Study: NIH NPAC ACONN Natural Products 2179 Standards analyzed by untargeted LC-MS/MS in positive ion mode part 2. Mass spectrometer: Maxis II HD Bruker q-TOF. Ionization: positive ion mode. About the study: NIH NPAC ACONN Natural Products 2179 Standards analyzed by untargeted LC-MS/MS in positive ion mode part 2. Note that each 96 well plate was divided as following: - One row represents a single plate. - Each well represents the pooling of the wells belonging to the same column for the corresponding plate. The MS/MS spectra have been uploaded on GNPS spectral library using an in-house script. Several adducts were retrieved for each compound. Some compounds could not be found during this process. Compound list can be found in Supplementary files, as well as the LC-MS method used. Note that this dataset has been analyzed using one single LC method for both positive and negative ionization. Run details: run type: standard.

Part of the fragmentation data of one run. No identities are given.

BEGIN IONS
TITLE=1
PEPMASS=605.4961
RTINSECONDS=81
137.9230 14
152.9486 45
155.9338 18
170.9586 100
321.9287 11
545.4902 60
545.9908 18
546.4873 12
565.9666 13
575.4883 19
END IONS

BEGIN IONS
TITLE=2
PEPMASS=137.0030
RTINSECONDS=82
76.9970 10
77.9860 16
86.0015 18
86.9914 91
95.0100 99
95.9988 100
96.9923 12
100.9391 9
104.0149 27
116.0073 13
END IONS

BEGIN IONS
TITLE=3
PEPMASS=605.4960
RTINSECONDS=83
137.9254 17
152.9480 71
155.9334 37
168.9626 17
170.9580 100
188.9690 19
545.4850 88
545.9871 38
565.9614 17
575.4907 39
END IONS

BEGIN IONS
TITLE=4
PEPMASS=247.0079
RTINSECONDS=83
125.0026 21
140.9963 21
143.0126 38
143.9827 24
153.8937 24
159.0076 100
168.9175 28
168.9913 33
186.9279 80
187.0018 89
END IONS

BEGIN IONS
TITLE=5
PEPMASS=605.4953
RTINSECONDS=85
152.9486 53
155.9356 27
170.9582 100
188.9694 12
247.9326 11
321.9301 12
545.4888 71
545.9922 21
565.9592 15
575.4937 15
END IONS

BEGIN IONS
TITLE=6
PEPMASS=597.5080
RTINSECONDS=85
136.9729 5
152.9483 8
154.9879 8
170.9582 9
519.4953 26
520.0047 7
528.4954 100
528.9975 13
537.5065 15
545.4888 12
END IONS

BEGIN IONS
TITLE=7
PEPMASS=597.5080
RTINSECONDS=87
154.9863 9
507.5018 8
519.4971 34
519.9910 9
528.4969 100
528.7091 7
528.9968 27
529.4961 7
537.5049 15
545.4870 9
END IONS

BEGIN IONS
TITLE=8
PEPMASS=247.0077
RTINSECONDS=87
140.9974 29
143.0126 60
143.9854 66
153.8940 27
159.0069 100
168.9176 31
168.9929 34
171.9050 28
186.9288 73
187.0036 86
END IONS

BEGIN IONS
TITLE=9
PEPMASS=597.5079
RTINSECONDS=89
154.9865 17
170.9572 14
321.9287 13
498.4949 17
507.4933 15
519.4898 17
528.4951 100
529.0011 32
537.5085 15
545.4866 24
END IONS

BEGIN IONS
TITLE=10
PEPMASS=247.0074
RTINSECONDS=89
125.0010 19
143.0136 68
143.9848 50
153.8955 27
159.0071 100
168.9195 17
168.9932 38
171.9028 30
186.9282 60
187.0026 96
END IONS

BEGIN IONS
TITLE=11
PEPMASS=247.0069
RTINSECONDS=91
125.0023 22
143.0117 27
143.9837 35
153.8937 27
159.0076 100
168.9163 21
168.9936 35
171.9050 35
186.9277 51
187.0024 74
END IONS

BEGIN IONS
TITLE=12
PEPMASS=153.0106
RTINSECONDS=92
78.9966 27
97.0074 100
101.0152 42
109.0102 17
110.0192 19
118.0170 15
123.0081 18
123.9761 16
140.9799 21
150.9678 14
END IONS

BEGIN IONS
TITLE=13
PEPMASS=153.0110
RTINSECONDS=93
78.9973 14
90.9764 10
97.0073 100
104.9948 18
110.0182 20
118.0168 17
123.0078 28
139.0014 11
140.9786 36
141.0168 13
END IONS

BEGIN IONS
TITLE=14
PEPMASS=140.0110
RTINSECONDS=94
78.9943 29
79.0170 20
80.9939 31
88.9921 36
90.9881 18
97.0068 100
99.0036 44
117.0170 27
125.0015 50
125.9752 36
END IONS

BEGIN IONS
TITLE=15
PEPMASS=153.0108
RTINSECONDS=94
78.9953 43
79.0192 18
97.0073 100
104.9967 19
109.0115 17
110.0183 15
123.0083 30
125.0057 12
140.9788 14
141.0179 23
END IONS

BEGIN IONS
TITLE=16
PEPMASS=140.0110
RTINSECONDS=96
71.0067 14
78.9935 20
96.9688 13
97.0085 100
99.0022 66
110.9866 19
117.0129 21
119.0166 18
124.9669 25
125.9747 12
END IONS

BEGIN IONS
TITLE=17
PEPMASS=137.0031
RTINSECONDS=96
77.9853 14
86.0030 24
86.9922 57
87.9243 8
95.0091 100
95.9992 45
97.0035 14
99.0051 4
104.0132 41
116.0075 17
END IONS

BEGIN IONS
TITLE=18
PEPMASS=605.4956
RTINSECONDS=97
137.9241 10
152.9469 47
155.9361 14
170.9586 100
188.9696 15
247.9298 11
545.4898 86
545.9905 17
565.9678 9
575.4861 13
END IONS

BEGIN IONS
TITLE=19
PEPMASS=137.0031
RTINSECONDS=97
77.9860 28
86.0042 14
86.9929 54
87.9267 5
87.9946 6
95.0095 100
95.9988 56
102.9515 8
104.0119 19
116.0073 14
END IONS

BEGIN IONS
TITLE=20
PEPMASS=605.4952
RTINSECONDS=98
137.9228 13
152.9471 61
155.9338 21
170.9585 100
188.9684 22
321.9308 10
545.4897 97
545.9888 16
566.4861 12
575.4902 18
END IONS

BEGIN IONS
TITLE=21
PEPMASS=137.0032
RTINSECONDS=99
76.9975 8
77.9868 13
86.0030 29
86.9921 49
95.0090 100
95.9987 52
97.0056 7
99.0069 8
104.0136 41
116.0051 11
END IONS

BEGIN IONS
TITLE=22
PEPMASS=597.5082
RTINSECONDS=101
152.9462 10
154.9843 15
170.9590 9
259.9497 8
507.9932 9
519.4904 33
528.4963 100
529.0010 23
529.4995 11
537.5008 16
END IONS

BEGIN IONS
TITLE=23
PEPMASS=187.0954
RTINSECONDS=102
78.0112 9
90.9084 11
97.0113 9
107.0797 9
115.9691 10
116.9642 13
141.9419 10
143.9311 11
158.9534 17
187.0952 100
END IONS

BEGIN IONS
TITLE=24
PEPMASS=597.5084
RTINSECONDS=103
154.9859 10
170.9570 11
451.4936 15
507.4943 16
519.4933 40
528.4946 100
528.9965 17
537.5076 18
545.4920 12
545.9479 11
END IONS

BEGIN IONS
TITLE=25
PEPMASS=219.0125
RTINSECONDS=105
99.0031 9
125.9716 11
130.9861 5
140.9971 27
142.9750 6
143.9841 35
146.8803 5
157.0090 5
158.9528 19
159.0084 100
END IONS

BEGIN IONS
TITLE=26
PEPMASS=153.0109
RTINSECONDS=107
78.9958 40
88.9934 14
97.0080 100
101.0142 23
104.9939 15
109.0122 14
122.9715 18
123.0079 20
140.9793 26
141.0138 25
END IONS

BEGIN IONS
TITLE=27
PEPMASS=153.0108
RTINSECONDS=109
78.9972 28
97.0072 100
101.0134 33
109.0103 11
122.9687 19
123.0087 22
139.0032 11
140.9792 29
141.0164 24
141.9857 16
END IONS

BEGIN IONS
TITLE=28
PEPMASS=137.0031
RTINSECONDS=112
76.9951 11
77.9865 35
79.0239 8
86.0026 27
86.9914 87
95.0083 100
95.9983 73
99.0061 9
104.0139 85
116.0088 13
END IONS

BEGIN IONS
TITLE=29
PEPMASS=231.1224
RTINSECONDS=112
74.9293 9
92.9438 3
97.0081 5
137.9227 3
152.9489 10
153.9503 3
158.9893 3
170.9544 11
188.9286 6
231.1207 100
END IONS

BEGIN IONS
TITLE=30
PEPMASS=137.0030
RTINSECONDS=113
76.9974 11
77.9857 23
86.0034 25
86.9922 80
95.0086 100
95.9982 85
97.0000 13
104.0142 37
116.0073 23
125.0131 7
END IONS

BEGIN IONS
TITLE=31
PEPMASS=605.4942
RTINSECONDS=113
137.9236 13
152.9481 65
155.9379 14
170.9583 100
172.9568 15
188.9699 19
247.9344 13
545.4901 73
545.9876 26
575.4890 29
END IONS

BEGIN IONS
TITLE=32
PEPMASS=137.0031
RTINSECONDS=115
77.9874 25
86.0026 36
86.9925 69
87.9948 17
95.0097 100
95.9983 83
97.0091 14
102.9539 7
104.0152 58
116.0067 24
END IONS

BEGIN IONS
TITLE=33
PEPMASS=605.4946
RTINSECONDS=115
152.9478 56
155.9344 29
168.9602 9
170.9574 84
173.9439 18
188.9692 35
245.9357 11
545.4882 100
545.9877 32
575.4915 15
END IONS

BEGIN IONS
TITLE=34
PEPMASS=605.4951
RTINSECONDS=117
152.9474 45
155.9335 19
170.9582 100
188.9675 22
247.9277 12
536.4863 13
545.4847 77
545.9827 20
565.9648 14
566.4844 17
END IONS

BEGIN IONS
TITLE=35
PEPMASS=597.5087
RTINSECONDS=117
136.9768 8
154.9851 8
395.4843 10
507.4992 12
519.4891 22
528.4974 100
528.9949 28
529.5037 9
537.5001 10
565.9771 11
END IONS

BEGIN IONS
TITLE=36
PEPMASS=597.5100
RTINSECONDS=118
154.9879 16
159.0647 15
216.1230 17
442.4886 14
451.4927 12
519.4880 37
528.4957 100
528.9969 17
537.5031 11
565.9703 18
END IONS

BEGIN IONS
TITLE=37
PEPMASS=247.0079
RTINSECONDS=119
125.0002 27
140.9958 27
143.0126 45
143.9819 36
153.8939 29
159.0077 100
168.9197 35
171.9047 35
186.9293 72
187.0028 70
END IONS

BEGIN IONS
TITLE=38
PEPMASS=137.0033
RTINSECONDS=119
77.9867 11
86.0028 35
86.9913 56
95.0091 100
95.9995 77
97.0027 13
104.0143 34
105.0100 8
108.0108 15
116.0058 11
END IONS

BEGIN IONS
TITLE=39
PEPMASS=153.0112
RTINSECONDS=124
78.9951 61
79.0197 15
97.0076 100
110.0202 15
118.0163 13
123.0074 13
139.0027 15
140.9774 20
141.0162 43
141.9878 15
END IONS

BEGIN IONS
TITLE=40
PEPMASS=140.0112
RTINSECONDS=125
78.9963 15
80.9929 14
93.9773 12
97.0054 100
98.0007 10
99.0023 75
119.0078 21
123.9960 12
124.9641 43
125.9752 13
END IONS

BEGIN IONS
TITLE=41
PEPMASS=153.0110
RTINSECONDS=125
78.9966 51
88.9929 20
97.0080 100
101.0146 29
104.9955 9
110.0176 9
118.0173 19
123.0083 30
140.9791 17
141.0171 23
END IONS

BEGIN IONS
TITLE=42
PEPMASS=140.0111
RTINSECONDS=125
78.9969 21
80.9892 10
88.0173 9
97.0068 100
99.0029 83
106.9529 9
110.9868 11
124.9642 44
124.9890 12
125.9750 22
END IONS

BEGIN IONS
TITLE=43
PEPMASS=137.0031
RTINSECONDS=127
76.9957 12
77.9863 40
86.0023 33
86.9926 100
95.0084 94
95.9987 76
97.0030 15
104.0143 50
108.0131 8
116.0045 14
END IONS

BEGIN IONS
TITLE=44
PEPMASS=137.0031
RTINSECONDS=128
77.9865 25
79.0202 7
86.0024 29
86.9919 66
87.9241 7
87.9994 6
95.0096 100
95.9993 71
104.0140 46
116.0050 14
END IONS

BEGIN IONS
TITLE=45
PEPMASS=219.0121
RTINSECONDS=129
97.0068 11
99.0037 18
117.0123 6
140.9944 12
143.9823 29
144.9853 5
158.9523 16
158.9793 6
159.0071 100
170.9959 6
END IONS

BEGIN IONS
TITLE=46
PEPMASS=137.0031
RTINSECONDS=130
77.9874 23
86.0033 40
86.9922 53
95.0091 100
95.9991 80
97.0029 9
104.0143 45
105.0055 11
116.0051 18
118.9506 7
END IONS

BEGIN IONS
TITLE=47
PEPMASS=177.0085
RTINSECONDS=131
86.0028 21
86.9947 18
95.0096 100
96.0059 39
104.0143 67
116.0061 28
117.0057 16
118.0004 15
125.0118 13
147.0095 11
END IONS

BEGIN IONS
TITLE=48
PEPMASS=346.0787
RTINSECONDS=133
98.9752 43
121.0285 78
135.0805 71
161.0605 41
179.0711 100
227.0261 17
253.0414 26
271.0496 70
287.0233 28
315.0213 23
END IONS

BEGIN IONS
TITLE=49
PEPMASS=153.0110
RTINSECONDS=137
78.9959 31
97.0072 100
101.0143 40
109.0126 8
110.0195 9
123.0093 20
127.0026 7
138.9992 7
140.9820 26
141.0158 32
END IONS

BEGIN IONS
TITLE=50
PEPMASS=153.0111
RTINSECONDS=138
78.9948 64
97.0072 100
101.0137 24
104.9997 17
108.9914 35
109.0140 19
118.0155 22
123.0073 34
140.9814 36
141.0169 21
END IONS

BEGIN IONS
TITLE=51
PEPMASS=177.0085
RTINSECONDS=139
76.9970 9
86.0026 23
86.9967 13
95.0089 100
96.0058 28
104.0146 34
105.0126 11
116.0073 20
117.0038 13
147.0060 10
END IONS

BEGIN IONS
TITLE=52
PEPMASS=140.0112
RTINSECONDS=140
76.9693 19
78.9950 26
80.9892 31
97.0071 100
99.0047 36
101.9928 38
122.9870 21
124.9651 46
125.9601 26
131.9953 21
END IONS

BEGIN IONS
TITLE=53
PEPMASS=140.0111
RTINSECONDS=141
78.9956 21
80.9920 35
97.0074 100
99.0045 90
104.9556 14
115.0201 15
117.0116 17
118.9938 21
124.9642 72
125.9561 16
END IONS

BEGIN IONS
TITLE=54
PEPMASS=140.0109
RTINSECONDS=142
78.9970 14
89.9934 11
95.9963 10
97.0068 54
99.0032 100
107.9470 12
108.9893 17
110.0059 22
117.0072 13
124.9662 20
END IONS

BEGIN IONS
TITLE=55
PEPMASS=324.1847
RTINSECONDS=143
153.8944 28
159.0081 49
168.9194 54
171.9061 60
186.9304 57
187.0020 21
204.9387 20
246.9314 20
247.0035 24
324.1811 100
END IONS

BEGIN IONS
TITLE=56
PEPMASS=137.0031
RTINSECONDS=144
76.9996 5
77.9875 30
86.0033 42
86.9924 64
87.9909 6
95.0094 100
95.9571 5
95.9986 69
104.0144 43
116.0069 12
END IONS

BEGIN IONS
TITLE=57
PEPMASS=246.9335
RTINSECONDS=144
90.9031 17
143.0129 35
143.9841 29
153.8954 36
159.0085 100
168.9180 24
171.9064 43
186.9286 45
187.0018 41
189.9162 23
END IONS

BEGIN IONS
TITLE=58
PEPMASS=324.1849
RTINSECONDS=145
143.0135 19
153.8938 26
159.0062 33
168.9182 23
171.9069 22
186.9286 100
187.0013 16
189.9156 17
246.9341 19
249.0189 18
END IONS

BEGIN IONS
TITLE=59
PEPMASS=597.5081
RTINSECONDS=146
172.9969 11
451.4922 18
498.4966 11
519.4904 37
520.4838 11
528.5009 100
529.0060 18
529.4987 18
537.5030 23
565.9643 17
END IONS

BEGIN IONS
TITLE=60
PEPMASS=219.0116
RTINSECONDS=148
99.0050 13
122.9856 6
125.9724 8
140.9957 10
143.9822 37
145.9809 9
158.9554 21
159.0079 100
173.1364 5
219.0126 9
END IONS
